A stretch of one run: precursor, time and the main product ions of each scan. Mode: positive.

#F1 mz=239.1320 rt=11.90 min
105.0335	204
106.0435	62
109.1024	55
116.9440	66
117.0889	119
124.0550	50
150.9791	41
154.9167	46
156.8924	48
160.9944	46
163.0775	999
164.0743	78
164.9850	66
171.9190	41
178.9613	71
185.1631	62
188.9201	92
209.9448	48
211.9362	46
211.9794	60
213.9317	41
215.9410	87
218.0755	48
219.0683	39
221.9393	57
235.8414	53

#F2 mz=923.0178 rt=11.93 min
167.9387	29
229.9224	60
245.9339	34
247.9316	164
250.9116	37
254.9709	29
299.9233	41
319.9314	56
321.9279	111
339.9377	49
341.9370	63
431.9507	41
433.9431	70
451.9556	29
453.9500	57
454.9349	37
543.9600	38
545.9536	65
565.9640	137
657.9689	55
675.9877	52
677.9765	326
678.9755	65
789.9899	539
790.9890	57
923.0116	999

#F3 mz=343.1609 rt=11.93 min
98.1085	37
105.0330	352
106.9009	20
149.0536	30
150.0630	25
155.0257	20
163.0754	999
164.0781	184
172.9908	24
180.9925	23
210.0011	21
213.0390	23
215.0163	25
238.9126	21
244.9480	58
261.8847	23
269.9757	26
282.8805	25
308.3461	34
309.9337	33
311.7956	26
326.0067	32
329.3870	22
340.0624	22
340.8919	21
341.2710	38

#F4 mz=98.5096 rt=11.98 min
77.9999	408
87.0006	325
88.9523	166
90.9447	491
96.0089	999

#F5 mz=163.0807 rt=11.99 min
94.9453	44
105.0336	999
106.0367	160
121.0673	36
139.9832	75
153.9567	34

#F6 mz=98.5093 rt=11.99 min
81.0882	203
86.0052	304
87.0043	999
95.0110	375
96.0075	991

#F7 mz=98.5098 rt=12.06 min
87.0038	150
90.9490	118
96.0087	999

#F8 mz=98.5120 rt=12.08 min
80.9725	235
87.0055	784
90.9172	157
91.9551	323
96.0104	999
97.0012	333

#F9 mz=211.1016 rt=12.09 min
87.0426	24
99.0771	24
105.0340	400
106.0405	52
127.0381	25
149.0593	999
150.0614	65
162.0093	35
176.9827	60
182.9559	33
184.9333	37
188.9260	47
194.1195	21
195.1252	26
204.9494	43
206.9305	26

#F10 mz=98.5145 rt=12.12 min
77.9977	74
85.9151	40
87.0049	574
87.0636	45
87.1015	67
88.0052	92
95.9865	74
96.0096	999

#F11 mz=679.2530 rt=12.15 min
149.0572	49
163.0792	40
182.0167	28
185.0292	55
212.9838	26
233.0737	36
243.1030	39
282.9897	31
318.2999	34
337.1080	444
338.1013	115
365.1356	999
366.1410	287
367.1376	60
389.8509	40
398.8027	39
403.6844	45
424.7760	32
433.3251	50
440.0307	28
450.9734	26
475.9554	57
478.0082	29
513.2890	44
542.9766	26
546.7804	28
550.3488	42
571.6613	34
582.2628	55
596.6837	42
601.1975	39
608.6815	26
652.7845	26
659.8425	29

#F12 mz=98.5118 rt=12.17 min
80.9628	216
87.0039	680
96.0117	999

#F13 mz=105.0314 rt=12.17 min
77.0376	144
84.0123	61
95.0458	112
100.0274	53
105.0327	999

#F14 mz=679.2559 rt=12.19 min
106.0402	35
149.0629	33
200.9868	49
235.0109	21
246.8841	30
284.1074	24
288.8301	24
322.7946	28
337.0667	31
337.1082	455
338.1092	74
351.9574	37
363.0316	30
365.1361	999
366.0359	21
366.0716	21
366.1388	146
367.1441	77
388.0717	43
388.4658	27
467.9915	34
472.8011	29
489.2094	41
498.9501	29
534.8080	30
551.9310	30
554.9379	24
555.4551	27
578.9058	37
596.2073	24
617.2545	25
620.6954	25
622.5660	30
636.2183	22
637.5379	25
638.8351	23

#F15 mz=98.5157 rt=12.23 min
74.9341	150
87.0032	792
90.9483	136
95.0126	364
95.9940	214
96.0089	999
97.0086	200

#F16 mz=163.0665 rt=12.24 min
91.0551	88
105.0341	999
105.1179	56
117.0555	66
117.9754	75
118.9653	66
139.9865	66
151.0279	91

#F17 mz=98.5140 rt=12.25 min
77.9950	55
87.0042	844
95.0068	55
96.0095	999

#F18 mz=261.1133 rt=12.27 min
98.9823	687
123.0619	843
152.9385	656
172.0455	593
172.9500	687
186.1160	905
189.0381	687
225.8408	624
226.9934	905
238.9056	781
246.9611	999

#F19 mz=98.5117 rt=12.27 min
87.0046	999
87.9995	109
96.0100	231

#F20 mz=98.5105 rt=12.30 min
77.9994	98
87.0059	755
87.0768	84
88.0882	164
90.9500	84
95.0137	142
95.9841	77
96.0093	999

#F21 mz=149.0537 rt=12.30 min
87.0466	101
89.0607	63
105.0023	98
105.0321	999
106.0363	145
122.0194	137
128.0163	44
137.0263	52
138.9825	63
140.9520	104

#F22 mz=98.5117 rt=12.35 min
77.9998	87
87.0050	387
90.9500	69
96.0088	999

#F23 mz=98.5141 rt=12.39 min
78.0003	715
87.0041	715
96.0091	999

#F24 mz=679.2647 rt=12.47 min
91.0539	27
167.1049	35
215.0244	26
243.9442	26
306.0707	27
334.7315	21
337.0601	25
337.1043	572
338.1111	90
365.1363	999
366.1369	103
367.1431	63
404.7495	32
420.4532	30
438.7681	23
448.7949	26
451.0440	30
453.8621	35
467.0098	22
472.9183	25
484.8069	35
488.0376	55
514.6516	26
530.0434	47
537.9649	27
538.6752	28
551.2335	23
553.2612	26
554.6551	30
566.3038	23
585.5295	26
614.9232	27
618.5563	25
640.0052	30
650.7849	41
664.9727	23

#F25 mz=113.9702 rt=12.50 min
90.9479	999
91.9466	57
95.0463	61
99.0048	48
100.9451	114
108.0095	59
108.9232	67
108.9548	116

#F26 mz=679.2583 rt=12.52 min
180.9941	32
232.9495	35
243.0992	40
244.0918	27
247.0057	23
267.0552	53
275.0372	21
286.8641	27
337.0508	23
337.1037	729
338.1064	172
339.0864	24
342.9012	35
363.8085	25
365.1362	999
366.1374	246
368.1157	40
370.8272	25
384.8975	37
419.8557	36
469.2762	21
474.7320	29
504.6651	24
517.2485	24
534.0834	36
542.8668	31
565.7148	21
580.8159	21
600.1875	48
611.6287	40
641.0313	43
646.5450	41
648.9683	29

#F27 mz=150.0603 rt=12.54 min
77.0203	61
89.0566	131
105.0059	112
105.0337	957
106.0339	67
122.0174	61
123.0222	73
131.9752	70
132.0015	76
132.0450	88
139.0393	106
140.8886	82
140.9508	61
146.0306	70
147.0547	73
150.0616	999

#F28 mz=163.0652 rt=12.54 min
90.9455	75
93.0198	137
105.0334	999
106.0345	358
116.9709	67
117.9109	108
121.9708	104
137.9728	87
145.1073	125
146.0221	92
151.0419	67

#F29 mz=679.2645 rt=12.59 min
149.0460	41
215.0385	45
242.9981	70
257.0608	36
265.0124	34
273.7674	37
291.0509	34
331.8283	37
334.7994	36
337.1035	890
338.0742	36
338.1092	331
339.1069	56
362.9904	44
364.9708	52
365.0517	81
365.1368	999
365.8231	36
366.1388	387
370.8248	39
378.0309	39
392.7639	61
440.9507	36
454.1956	37
484.9123	44
527.8802	62
551.0032	39
555.8502	45
560.8424	41
565.6223	62
568.8885	44
578.6884	36
605.5422	42
616.2621	39
620.3874	52
623.9690	47

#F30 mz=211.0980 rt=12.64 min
105.0338	473
106.0364	70
112.0070	20
115.9992	22
125.9875	35
129.9372	25
141.0925	22
149.0592	999
150.0657	139
155.0752	44
180.9835	21
181.9607	22
186.9768	24
188.9843	21
191.0520	38
193.9326	23
196.9845	25

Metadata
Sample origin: Homo sapiens
Instrument: maXis
This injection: material: feces
Title: Danone fermentation study
Tags: fecal, fermentation, fermented foods
Accession: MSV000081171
